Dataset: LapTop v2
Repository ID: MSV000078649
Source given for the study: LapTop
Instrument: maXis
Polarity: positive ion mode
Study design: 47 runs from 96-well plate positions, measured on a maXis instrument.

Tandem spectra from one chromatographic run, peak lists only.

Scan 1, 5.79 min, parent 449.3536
{"Mz": [137.1236,158.1039,183.0950,197.1425,199.1328,208.2111,211.1078,211.1800,238.1492,249.1934,277.2396,295.2030,337.2274,339.1787,339.2812,345.2042,389.3431,447.3531], "I": [76,73,84,70,67,66,69,66,69,80,74,66,100,70,76,70,91,94]}

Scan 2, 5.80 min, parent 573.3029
{"Mz": [47.9439,119.1084,143.1132,173.1725,193.1747,227.1774,233.1345,233.1742,234.1269,257.2543,291.2653,337.1821,381.1887,385.3210,451.2446,559.4473,571.4835,573.3001], "I": [6,10,9,9,12,9,7,7,11,6,7,9,13,24,8,6,9,100]}

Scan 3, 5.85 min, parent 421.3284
{"Mz": [95.0721,109.1298,137.1594,147.0168,149.1657,197.1527,203.0906,221.1042,221.1427,222.1086,241.2243,259.2244,260.2243,319.7436,321.2184,321.2852,322.2163,421.3297], "I": [15,13,12,53,12,13,23,33,13,12,12,12,12,12,100,12,19,53]}

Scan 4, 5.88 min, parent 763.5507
{"Mz": [119.1176,125.1318,147.0212,203.0994,209.1673,221.1155,227.1868,321.2313,322.2359,365.2358,366.2422,419.3493,421.3492,422.3491,423.3506,424.3586,761.6542,761.7167], "I": [3,5,8,5,3,6,4,28,7,15,5,3,100,20,5,5,4,3]}

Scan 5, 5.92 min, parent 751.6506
{"Mz": [149.1130,151.1264,163.0958,171.1203,184.0974,278.2414,291.2322,344.2758,365.1844,366.1871,405.3087,408.3589,411.2785,561.4131,591.4069,748.5046,749.5334,749.5838], "I": [30,37,43,39,62,32,46,33,100,30,35,30,30,32,37,30,71,83]}

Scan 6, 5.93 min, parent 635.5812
{"Mz": [105.0823,121.0817,125.0115,125.0760,143.1088,163.1395,184.0945,190.1237,292.2434,324.2029,365.1817,366.1824,367.1945,377.1705,455.4361,536.3964,633.4412,633.4761], "I": [10,9,7,8,8,7,14,8,8,9,100,37,8,8,14,8,17,14]}

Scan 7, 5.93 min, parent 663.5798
{"Mz": [163.1403,171.1335,184.1054,199.0988,205.1603,227.1696,241.1606,245.1867,313.3351,317.2705,323.2055,365.2027,365.2505,366.2046,438.3097,463.3381,464.3486,661.5645], "I": [8,10,9,9,7,21,7,7,8,9,12,100,7,28,8,11,7,7]}

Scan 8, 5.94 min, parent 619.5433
{"Mz": [189.1623,191.1474,227.1780,265.1855,279.2333,317.2706,321.2973,365.2051,366.2039,393.2678,419.2977,443.3827,501.4152,582.9835,585.4636,616.4977,616.5308,617.5317], "I": [35,41,36,30,30,53,79,48,38,34,40,30,30,37,42,38,55,100]}

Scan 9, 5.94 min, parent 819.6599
{"Mz": [62.8908,171.1339,215.0944,227.1701,245.1833,277.2762,280.1146,313.3316,365.2076,441.2163,477.4063,561.4934,563.3328,659.4973,815.6661,816.6616,817.6049,817.6676], "I": [27,46,26,34,55,32,31,100,45,31,34,26,53,44,28,46,37,34]}

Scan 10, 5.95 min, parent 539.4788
{"Mz": [47.9847,87.0038,137.0855,165.1176,171.1272,187.1791,217.2316,227.1613,240.1642,242.2520,267.2458,277.2696,283.3289,292.1836,351.3269,445.3529,536.4285,537.4315], "I": [30,30,33,33,37,31,33,80,32,36,32,33,32,32,57,46,42,100]}

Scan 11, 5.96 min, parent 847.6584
{"Mz": [125.1184,211.1319,347.1598,365.1777,405.2133,429.2520,430.2535,431.2610,497.3997,498.4031,591.3344,592.3368,659.4876,660.4850,685.5419,686.5380,845.6466,845.6772], "I": [20,13,48,17,41,74,23,15,38,18,100,34,72,26,43,36,16,14]}

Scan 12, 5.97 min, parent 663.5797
{"Mz": [107.1045,125.1194,133.1264,145.1297,173.1625,223.1754,227.1699,239.2770,245.1864,245.2206,256.7983,313.3293,365.2032,375.2720,483.4504,548.4562,617.5133,661.5628], "I": [29,51,22,20,22,44,84,19,52,19,21,39,100,21,25,25,20,49]}
